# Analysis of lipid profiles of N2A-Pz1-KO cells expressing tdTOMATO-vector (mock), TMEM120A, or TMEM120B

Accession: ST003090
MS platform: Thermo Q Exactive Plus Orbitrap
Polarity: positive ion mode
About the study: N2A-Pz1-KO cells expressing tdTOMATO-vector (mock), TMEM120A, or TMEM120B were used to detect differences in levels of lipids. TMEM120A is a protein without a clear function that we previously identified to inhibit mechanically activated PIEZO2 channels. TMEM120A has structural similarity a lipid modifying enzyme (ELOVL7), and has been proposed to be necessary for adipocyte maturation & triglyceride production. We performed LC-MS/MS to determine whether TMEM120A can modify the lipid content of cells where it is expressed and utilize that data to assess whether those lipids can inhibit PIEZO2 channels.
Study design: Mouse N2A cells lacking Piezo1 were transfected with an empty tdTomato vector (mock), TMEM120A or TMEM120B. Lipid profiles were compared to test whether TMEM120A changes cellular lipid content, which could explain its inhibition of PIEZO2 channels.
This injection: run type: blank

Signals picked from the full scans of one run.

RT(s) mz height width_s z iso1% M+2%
707 357.355 1.5e4 11 - - -
707 803.542 1.4e4 5 - - -
708 451.360 2.5e4 7 - - -
708 640.535 2.3e4 12 - - -
708 597.223 1.6e4 9 - - -
708 623.972 1.5e4 11 - - -
708 398.274 1.3e4 5 - - -
708 430.243 2.7e4 17 - - -
708 782.226 1.7e4 7 - - -
708 490.388 1.7e4 10 - - -
708 330.263 1.6e4 12 - - -
708 428.198 1.4e4 3 - - -
708 678.036 1.3e4 4 - - -
709 424.311 5.0e4 11 - - -
709 401.325 3.0e4 6 - - -
709 783.573 2.4e4 11 1 53 -
709 423.329 2.3e4 11 - - -
709 403.361 2.0e4 13 - - -
709 430.213 1.8e4 9 - - -
709 452.285 4.6e4 11 - - -
709 344.315 4.2e4 25 - - -
709 596.222 3.5e4 12 - - -
709 449.336 2.1e4 10 - - -
709 495.268 2.0e4 8 - - -
709 451.908 1.6e4 9 - - -
709 596.944 1.3e4 3 - - -
710 438.348 3.3e4 8 - - -
710 395.303 3.1e4 9 - - -
710 645.207 2.1e4 11 - - -
710 398.362 1.6e4 35 - - -
710 590.948 1.6e4 24 - - -
710 583.920 1.5e4 7 - - -
710 379.281 5.1e4 15 - - -
710 432.279 1.4e4 10 - - -
710 600.467 1.4e4 9 - - -
711 384.295 4.3e4 492 - - -
711 406.388 2.4e4 34 - - -
711 346.295 2.3e4 14 - - -
711 368.352 1.4e4 5 - - -
711 384.347 2.5e4 24 - - -
711 334.310 2.1e4 12 - - -
711 337.309 1.7e4 16 - - -
711 335.279 1.5e4 24 - - -
711 471.451 1.4e4 10 - - -
712 307.299 2.8e4 13 - - -
712 552.483 2.1e4 13 - - -
712 416.352 1.7e4 17 - - -
712 375.365 1.6e4 6 - - -
712 373.219 1.4e4 37 - - -
712 340.320 1.4e4 15 - - -
712 382.367 1.9e4 22 - - -
712 456.404 1.8e4 26 - - -
712 538.144 1.4e4 2 - - -
712 554.441 1.4e4 11 - - -
712 326.268 1.3e4 11 - - -
713 381.276 3.1e4 11 - - -
713 361.350 1.6e4 9 - - -
713 332.296 1.4e4 39 - - -
713 416.109 1.4e4 168 - - -
713 512.447 1.4e4 9 - - -
713 684.395 1.3e4 6 - - -
713 524.540 1.9e4 16 - - -
713 562.566 1.4e4 8 - - -
714 446.347 4.2e4 12 - - -
714 344.323 1.7e4 6 - - -
714 382.279 1.7e4 27 - - -
714 431.392 1.6e4 8 - - -
714 327.077 1.4e4 29 - - -
714 436.239 1.4e4 17 - - -
714 372.274 1.3e4 3 - - -
714 374.362 5.2e4 13 - - -
714 541.391 2.8e4 13 - - -
714 452.445 2.5e4 17 - - -
714 409.271 2.4e4 13 - - -
714 400.341 1.8e4 8 - - -
714 614.483 1.7e4 67 - - -
714 395.388 1.6e4 4 - - -
714 348.347 1.6e4 15 - - -
715 365.341 4.8e4 17 - - -
715 628.497 2.9e4 13 - - -
715 642.512 2.1e4 17 - - -
715 363.229 2.0e4 8 - - -
715 517.429 1.5e4 18 - - -
715 354.248 1.3e4 10 - - -
715 422.289 1.7e4 44 - - -
715 338.289 1.4e4 9 - - -
716 579.926 1.4e4 8 - - -
716 432.280 1.8e4 13 - - -
716 399.430 1.7e4 12 - - -
716 426.306 1.5e4 35 - - -
717 324.326 3.0e4 20 - - -
717 440.373 2.4e4 18 - - -
717 396.331 1.6e4 62 - - -
718 391.354 1.5e4 15 - - -
719 588.446 1.5e4 15 - - -
719 399.177 1.4e4 12 - - -
720 537.191 2.0e4 22 - - -
720 716.530 1.6e4 9 - - -
720 328.292 1.6e4 13 - - -
720 367.281 1.5e4 20 - - -
